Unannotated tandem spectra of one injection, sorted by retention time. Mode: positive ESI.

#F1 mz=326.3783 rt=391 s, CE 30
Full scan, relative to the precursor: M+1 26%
57.0707 6
70.9618 5
98.9845 5
209.0954 7
268.2633 12
326.3781 100

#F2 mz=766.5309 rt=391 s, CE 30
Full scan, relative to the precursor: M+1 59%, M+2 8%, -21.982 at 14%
89.0603 100
92.0773 39
113.1419 39
122.8635 46
133.0858 44
478.9684 42

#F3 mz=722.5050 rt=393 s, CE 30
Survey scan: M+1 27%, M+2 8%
52.0726 27
54.0110 26
89.0602 100
92.0767 46
165.0904 33
253.8698 36
289.0261 35

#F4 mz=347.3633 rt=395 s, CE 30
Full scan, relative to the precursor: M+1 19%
85.1022 29
118.1229 100
128.9536 28
132.1759 24
153.0901 23
230.2477 66

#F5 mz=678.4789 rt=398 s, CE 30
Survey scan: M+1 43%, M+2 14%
57.0707 26
71.0859 33
89.0602 100
129.9473 33
133.0861 80
184.0734 41
215.9382 33
237.8257 29
247.2054 49
266.2824 35
291.2292 43
312.3726 29
464.4815 29
511.9684 30
535.7983 37

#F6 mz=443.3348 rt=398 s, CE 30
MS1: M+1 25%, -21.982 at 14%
59.0613 99
90.0327 15
231.8122 14
443.3353 100

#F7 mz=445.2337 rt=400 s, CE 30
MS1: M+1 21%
59.0614 100
83.0577 15
92.0739 15
128.9539 21
443.3339 50

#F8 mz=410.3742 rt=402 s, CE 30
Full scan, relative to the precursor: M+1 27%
59.0613 100
92.0777 18
126.1059 7
220.2720 8
329.1981 8

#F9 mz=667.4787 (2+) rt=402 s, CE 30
122.8958 67
127.6556 63
133.0864 79
135.3621 68
139.1672 81
160.3748 68
168.2654 72
182.3017 74
200.3038 94
303.2468 74
545.0479 86
634.4465 81
716.1217 90
967.8815 78
1221.5962 88
1334.4125 100

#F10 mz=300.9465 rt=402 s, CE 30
92.0743 22
107.9535 18
136.9403 51
240.2321 100

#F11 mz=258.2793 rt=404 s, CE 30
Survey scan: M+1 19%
58.0661 18
98.9759 100
114.9831 10
116.9862 50
117.0230 5
134.9967 11
140.0022 11
153.9668 5
158.0127 14
158.9720 13
159.0073 3
159.0325 5
160.9980 3
175.9852 9
176.0232 7
176.9828 26
177.0181 3
177.0433 11
177.9801 3
194.9936 3
256.2636 8
258.2791 45

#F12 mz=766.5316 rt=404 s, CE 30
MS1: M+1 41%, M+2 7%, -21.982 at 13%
71.0862 51
85.1019 73
89.0602 100
102.9985 41
120.0154 49
133.0866 68
184.0741 70
207.1303 47
681.4872 51

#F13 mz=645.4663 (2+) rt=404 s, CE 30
106.2344 82
107.3088 67
133.0857 100
142.9520 63
169.9357 66
177.1125 65
212.1756 67
349.7124 76
822.3575 79
948.0385 75

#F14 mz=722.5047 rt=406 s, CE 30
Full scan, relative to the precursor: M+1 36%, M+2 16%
70.0797 32
71.0863 45
89.0605 100
119.0424 41
165.9422 34
565.0000 45

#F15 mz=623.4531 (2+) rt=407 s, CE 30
89.0601 62
92.0774 64
94.2928 40
133.0860 100
139.2093 34
147.1750 35
174.0365 31
196.8201 34
197.1126 33
204.5204 37
250.8564 30
276.3115 34
278.4451 37
360.6242 39
382.8565 35

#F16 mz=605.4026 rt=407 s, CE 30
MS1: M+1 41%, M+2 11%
78.8916 39
89.0601 46
92.0760 43
214.1090 43
535.0894 42
603.5341 50
605.3997 100

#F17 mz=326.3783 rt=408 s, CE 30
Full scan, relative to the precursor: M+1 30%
59.0614 38
92.0789 41
104.9928 21
268.2630 62
326.3769 100

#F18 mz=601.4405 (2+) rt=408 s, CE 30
83.4265 29
89.0603 94
110.6115 41
133.0859 100
238.8550 37
253.8289 33
377.0947 37
420.5922 47
955.6695 46
1068.2893 42

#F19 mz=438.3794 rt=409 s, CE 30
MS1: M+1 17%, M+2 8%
55.9641 28
59.0612 91
66.0664 30
88.1129 47
89.0604 100
92.0752 62
92.0801 42
111.9416 31
118.0838 31
128.9527 32
133.0856 52
137.0130 30
137.0249 34
263.1137 32

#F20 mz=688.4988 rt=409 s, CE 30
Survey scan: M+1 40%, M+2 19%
89.0605 41
125.0961 95
154.1410 42
227.1278 100
616.0466 45

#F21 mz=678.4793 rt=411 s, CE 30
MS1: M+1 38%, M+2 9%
62.9428 23
89.0604 100
92.0756 31
92.0804 26
133.0859 69
144.9075 24
184.0743 48
251.0944 24
371.2587 28
434.2208 24
530.2625 23
539.3104 30

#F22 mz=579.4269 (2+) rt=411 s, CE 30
84.2861 38
89.0602 100
133.0858 66
136.9400 67
141.6525 34
166.9539 36
239.0361 40
272.2007 36
601.2238 37
742.1937 47

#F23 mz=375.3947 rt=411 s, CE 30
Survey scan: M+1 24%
52.0779 15
59.0613 22
87.1017 17
92.0773 23
118.1230 100
258.2795 67
307.7750 19

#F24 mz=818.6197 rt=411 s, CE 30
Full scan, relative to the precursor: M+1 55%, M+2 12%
66.0950 35
71.9443 31
85.1018 39
89.0602 100
92.0767 50
133.0862 41
184.0742 59
201.0692 36
211.8841 39
291.2209 35
373.3819 46

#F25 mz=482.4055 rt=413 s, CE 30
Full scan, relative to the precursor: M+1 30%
89.0603 100
92.0764 51
133.0860 85
136.9406 63
169.1425 25
197.8843 28
244.1764 25
248.1319 24

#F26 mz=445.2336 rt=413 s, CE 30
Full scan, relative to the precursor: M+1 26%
59.0613 100
89.1029 12
98.9053 11
143.8334 14
225.1020 15
258.1767 14
381.7498 14

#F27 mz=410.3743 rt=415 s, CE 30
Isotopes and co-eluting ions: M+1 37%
59.0613 100
115.0453 6
174.5209 6
181.1775 7
234.3574 7

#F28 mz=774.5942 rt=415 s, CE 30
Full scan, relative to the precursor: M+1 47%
65.9495 20
79.0430 20
89.0604 100
92.0755 24
92.0807 21
118.0486 22
133.0870 36
180.0609 21
183.9536 26
184.0733 90
295.1009 24
307.9201 25
604.2017 25

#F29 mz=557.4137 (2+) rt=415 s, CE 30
89.0604 100
92.0768 24
104.5504 24
129.0975 27
133.0860 64
177.1113 31
374.0634 29
533.5989 30
677.3072 31
686.0602 31

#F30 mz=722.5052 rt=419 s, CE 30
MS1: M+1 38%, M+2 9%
71.0865 63
77.0777 41
87.0450 58
88.1128 95
89.0603 100
92.0758 95
104.9295 40
184.0728 57
275.0141 41
456.7650 41
572.8015 41

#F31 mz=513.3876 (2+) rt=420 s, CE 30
79.4992 36
79.6581 36
85.7349 41
89.0603 100
96.1505 45
100.7433 44
117.7525 43
118.5563 42
133.0859 78
177.1118 40
189.5550 38

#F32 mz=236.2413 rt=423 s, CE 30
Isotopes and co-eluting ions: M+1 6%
76.0765 3
118.1229 100
119.1263 8
132.1384 11

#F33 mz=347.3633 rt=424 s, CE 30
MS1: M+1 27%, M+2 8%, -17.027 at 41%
89.0608 19
97.9512 17
118.1228 100
214.8761 18
230.2473 41
300.7961 20

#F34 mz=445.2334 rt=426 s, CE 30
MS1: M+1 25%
55.9287 12
59.0612 100
77.0870 12
141.0896 14
159.7987 12
160.8813 13
189.8404 16
201.1226 13
261.9698 15
385.7562 15
443.3350 18

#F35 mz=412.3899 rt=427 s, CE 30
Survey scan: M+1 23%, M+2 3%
59.0613 100
60.0648 4
89.0606 6
107.9670 5
115.0514 4
128.9538 6
260.2778 4

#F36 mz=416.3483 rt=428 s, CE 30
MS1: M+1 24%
57.0706 12
59.0614 100
92.0753 14
92.0799 13
117.9963 12
128.9536 14
179.8792 15
257.9998 13
394.8844 15

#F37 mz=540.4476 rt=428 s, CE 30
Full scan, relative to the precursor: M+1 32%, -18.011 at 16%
59.0613 100
65.9420 34
89.0605 87
96.0765 39
96.0832 38
133.0862 77
401.3694 43

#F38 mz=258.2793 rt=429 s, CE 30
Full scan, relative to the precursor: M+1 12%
58.0661 14
80.9485 5
96.9221 3
98.9759 100
114.9828 5
116.9862 47
134.9966 15
135.0330 3
135.9562 4
140.0018 12
158.0121 20
158.9731 18
159.0322 4
175.9852 12
176.0234 6
176.9829 26
177.0186 3
177.0430 12
195.0549 4
195.9899 3
256.2631 8
258.2794 35

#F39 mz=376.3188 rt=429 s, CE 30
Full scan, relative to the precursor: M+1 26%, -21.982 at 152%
65.8845 24
68.0647 28
72.8769 27
92.0766 42
118.1228 100
128.9535 32
198.9470 26
223.1960 30
226.2291 32
258.2800 44
307.8499 35
376.3186 52

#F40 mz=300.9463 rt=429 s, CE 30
59.0612 22
80.9480 23
102.0922 19
136.9397 47
163.9146 22
240.2318 100
263.2231 20
285.3394 19

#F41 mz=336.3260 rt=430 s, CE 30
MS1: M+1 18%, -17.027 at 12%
50.0063 85
59.9704 97
96.9999 100
241.0432 99

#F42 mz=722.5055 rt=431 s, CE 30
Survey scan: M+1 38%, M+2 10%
71.0863 37
77.0708 40
89.0601 100
92.0779 75
115.9198 34
158.1248 44
184.0724 55
220.1021 46

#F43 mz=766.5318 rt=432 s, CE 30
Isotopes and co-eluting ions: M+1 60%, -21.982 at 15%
56.0545 39
72.0088 44
83.0071 46
87.0348 54
89.0602 100
89.9182 49
91.8656 46
94.9782 41
267.8006 43
409.6539 58
688.7465 50

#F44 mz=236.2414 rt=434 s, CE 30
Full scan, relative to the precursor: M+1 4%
76.0765 2
118.1229 100
119.1263 8
132.1384 12

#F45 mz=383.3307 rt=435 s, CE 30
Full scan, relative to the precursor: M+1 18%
59.0613 24
81.0706 33
103.0658 26
107.9928 26
123.1469 28
169.0023 29
383.3298 100

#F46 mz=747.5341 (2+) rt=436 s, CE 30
106.3203 9
121.2835 10
133.0862 17
177.1124 10
184.0737 100
474.9566 10
804.7333 11
854.1924 11

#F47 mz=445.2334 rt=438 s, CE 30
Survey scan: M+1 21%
59.0613 100
59.9841 10
104.9928 10
310.9461 15
378.3403 13
382.1596 12
393.7463 11
441.5218 12

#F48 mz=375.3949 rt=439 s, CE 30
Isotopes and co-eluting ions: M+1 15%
59.0613 36
63.9114 28
72.0177 37
118.1233 100
128.9538 49
147.9430 32
258.2791 63
352.6953 39

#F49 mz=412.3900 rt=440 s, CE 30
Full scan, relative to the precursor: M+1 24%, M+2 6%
54.2585 7
59.0613 100
59.5927 7
79.3982 9
92.0791 21
200.6985 8
201.4967 8
247.1119 8
278.6594 10

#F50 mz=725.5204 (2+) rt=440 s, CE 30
133.0853 100
160.1905 36
172.2523 41
221.5797 31
224.5945 32
383.2381 42
454.8904 36
494.1125 40
556.8874 41
732.5742 44

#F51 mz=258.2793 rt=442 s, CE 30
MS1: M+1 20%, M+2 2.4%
58.0660 8
92.0787 4
98.9759 100
99.9787 4
114.9826 6
116.9861 46
131.9951 3
134.9966 15
135.0332 3
135.9567 4
140.0019 10
153.9674 4
158.0124 18
158.9727 15
175.9854 9
176.0235 10
176.9828 29
177.0189 5
177.0437 8
195.9888 4
256.2632 10
258.2794 22

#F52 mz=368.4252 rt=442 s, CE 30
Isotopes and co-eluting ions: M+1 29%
59.0613 11
62.9826 11
71.0862 12
75.8812 10
92.0749 13
92.0799 14
101.0600 13
104.9929 18
107.9670 16
129.0547 18
213.7813 16
302.1767 12
368.4245 100

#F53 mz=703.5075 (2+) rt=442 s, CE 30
124.1231 27
133.0858 55
184.0734 100
189.1120 34
207.5443 26
600.7667 28
1256.9727 34

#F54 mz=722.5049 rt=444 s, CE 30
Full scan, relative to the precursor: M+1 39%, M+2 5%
71.0864 48
89.0602 100
92.0742 50
92.0792 87
121.0638 46
133.0865 95
184.0727 86
334.7554 53
499.7526 57
605.8375 48

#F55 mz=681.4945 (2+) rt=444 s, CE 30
97.3630 23
128.7069 22
133.0859 100
136.7335 22
146.4609 25
166.4567 21
177.1126 28
184.0738 26
208.5559 25
242.9505 22
256.2708 23
318.8264 24
328.4428 30
549.8955 28
606.8829 28
849.3647 26
1279.5764 27

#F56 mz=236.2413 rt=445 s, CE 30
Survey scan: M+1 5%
76.0764 2
118.1229 100
119.1263 7
132.1384 11

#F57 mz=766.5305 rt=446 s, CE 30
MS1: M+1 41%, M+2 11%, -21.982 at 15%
61.0788 37
67.0913 43
71.0863 57
89.0602 100
92.0763 99
184.0727 56
218.0586 48
221.9209 48
222.9813 59
281.2241 44
369.2207 50
521.2968 52
583.3109 58

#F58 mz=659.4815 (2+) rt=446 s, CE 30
106.5142 40
112.4691 39
133.0858 100
149.9316 40
171.7360 40
177.1119 57
392.3123 42
459.0140 56
503.6227 46
571.4232 47
794.3880 52

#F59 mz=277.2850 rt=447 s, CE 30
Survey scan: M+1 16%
57.0708 25
81.8892 7
90.8653 6
92.0792 11
98.9758 99
116.9861 52
132.1382 42
134.9966 17
135.9568 12
146.1539 71
149.0234 100
150.0266 9
153.9663 11
158.0124 19
158.9727 9
175.9848 10
176.0232 18
176.9830 41
177.0434 26
194.9933 15
232.0543 8
274.2758 11

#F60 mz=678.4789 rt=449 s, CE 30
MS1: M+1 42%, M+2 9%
71.0861 38
89.0606 100
92.0771 59
133.0863 56
184.0741 52
515.9772 30
564.3787 26
574.7135 29

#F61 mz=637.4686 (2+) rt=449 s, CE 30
89.0603 100
92.0770 62
92.3530 25
133.0857 76
177.1114 31
196.0149 21
241.7649 23
252.6557 24
475.5189 26
884.3500 24

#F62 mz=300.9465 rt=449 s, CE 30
55.9222 17
68.9539 18
71.0777 17
102.0921 26
136.9407 32
240.2328 100
241.2354 33

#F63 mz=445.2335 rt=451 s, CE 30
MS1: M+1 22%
50.0013 8
59.0613 100
64.0620 10
71.8852 10
92.0757 14

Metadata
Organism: Homo sapiens
Instrument: Thermo Q Exactive Orbitrap
Genotype: IFITM3 overexpression
Material: cultured cells
Strain: K562
Sample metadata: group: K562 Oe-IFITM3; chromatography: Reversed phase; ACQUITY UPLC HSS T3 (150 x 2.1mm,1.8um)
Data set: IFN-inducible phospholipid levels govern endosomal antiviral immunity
